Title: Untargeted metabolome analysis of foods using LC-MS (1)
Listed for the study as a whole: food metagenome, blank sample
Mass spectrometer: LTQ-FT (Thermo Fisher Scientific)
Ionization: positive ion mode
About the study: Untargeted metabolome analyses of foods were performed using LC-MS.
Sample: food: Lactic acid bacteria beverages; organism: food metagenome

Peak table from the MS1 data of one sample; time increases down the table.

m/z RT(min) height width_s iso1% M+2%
423.089 12.16 3.8e5 46 - -
307.102 12.16 2.5e5 38 13 -
385.170 12.16 2.2e5 32 19 -
310.113 12.21 6.1e5 21 12 -
384.149 12.21 2.0e5 46 - -
585.142 12.21 1.4e5 38 - -
747.194 12.21 9.3e4 36 - -
342.139 12.26 2.4e5 40 - -
363.068 12.26 1.8e5 63 18 -
666.242 12.26 1.2e5 23 - -
458.186 12.31 5.7e5 25 20 -
525.121 12.31 2.5e5 27 20 -
504.191 12.31 2.1e5 27 - -
687.176 12.31 1.7e5 20 - -
543.131 12.41 3.6e5 28 23 11
522.202 12.41 2.9e5 28 17 -
705.181 12.41 2.4e5 35 27 -
490.176 12.41 2.4e5 22 20 -
368.118 12.41 1.7e5 16 - -
684.255 12.41 1.6e5 38 - -
945.268 12.41 1.3e5 31 39 27
783.214 12.50 4.3e5 43 30 19
883.257 12.54 1.7e5 34 62 -
381.079 12.58 6.9e5 54 13 7
360.149 12.58 6.6e5 54 14 -
403.155 12.58 1.4e5 20 14 -
385.146 12.58 1.3e5 20 - -
723.193 12.62 5.2e5 28 27 18
875.268 12.62 1.7e5 34 66 -
547.196 12.62 1.3e5 23 - -
702.265 12.67 4.8e5 28 27 -
707.221 12.67 2.9e5 33 31 -
712.197 12.67 2.0e5 63 56 -
704.211 12.67 1.8e5 44 60 -
365.104 12.67 1.5e5 48 15 -
1135.368 12.74 1.0e5 15 - -
541.140 12.79 1.0e5 60 22 -
252.107 12.83 2.6e5 18 - -
258.108 12.88 2.2e5 19 10 -
442.191 12.93 1.8e5 16 - -
504.190 13.10 1.7e5 21 - -
460.202 13.28 2.2e6 18 20 5
298.149 13.28 4.3e5 15 - -
738.148 13.28 3.2e5 26 42 -
576.097 13.28 1.6e5 21 - -
930.175 13.28 1.2e5 26 - -
588.061 13.35 4.1e5 18 48 -
426.009 13.35 3.0e5 18 - -
931.178 13.35 1.3e5 15 - -
145.049 13.35 1.1e5 153 - -
606.070 13.35 1.1e5 30 - -
258.108 13.41 1.6e5 15 - -
204.123 13.47 7.7e5 11 - -
204.086 13.47 4.4e5 215 8 -
964.822 13.47 1.9e5 23 - -
750.199 13.47 1.4e5 30 - -
517.715 13.47 1.3e5 15 - -
562.071 13.47 1.3e5 85 - -
560.321 13.47 1.2e5 19 - -
1124.109 13.47 1.1e5 23 - -
607.078 13.47 1.0e5 32 - -
959.663 13.47 1.0e5 26 - -
254.161 13.53 1.5e6 12 - -
524.197 13.53 5.3e5 12 - -
324.128 13.53 2.2e5 15 - -
345.057 13.53 1.9e5 42 - -
614.737 13.53 1.3e5 29 - -
967.421 13.53 1.1e5 46 - -
747.086 13.53 1.1e5 26 - -
516.972 13.53 9.5e4 26 - -
964.496 13.83 1.2e5 42 50 -
325.112 13.88 5.4e6 38 14 2
487.165 13.88 6.2e5 16 - -
279.107 13.88 2.5e5 89 13 -
357.138 13.88 2.4e5 35 22 -
163.060 13.88 2.3e5 358 - -
385.168 13.88 1.2e5 20 - -
451.142 13.88 1.1e5 16 - -
307.102 13.93 5.4e5 45 15 -
289.091 13.93 3.5e5 39 16 -
295.102 13.93 2.0e5 28 - -
505.175 13.93 1.9e5 24 - -
265.091 13.93 1.8e5 27 - -
469.153 13.93 1.6e5 21 - -
217.070 13.93 1.3e5 60 - -
243.086 13.93 1.0e5 105 - -
235.081 13.93 9.7e4 32 - -
427.144 13.93 9.1e4 16 - -
365.104 13.99 1.2e5 132 - -
381.078 14.05 3.8e5 161 - -
474.217 14.12 9.5e5 14 20 -
312.164 14.12 3.0e5 17 - -
438.195 14.12 2.0e5 17 - -
738.148 14.28 1.7e5 39 - -
707.219 14.28 1.2e5 253 - -
712.197 14.32 1.1e5 40 54 -
360.149 14.36 7.7e5 208 15 3
702.263 14.41 2.5e5 165 - -
474.217 14.85 5.9e5 30 23 -
312.165 14.85 1.5e5 30 19 -
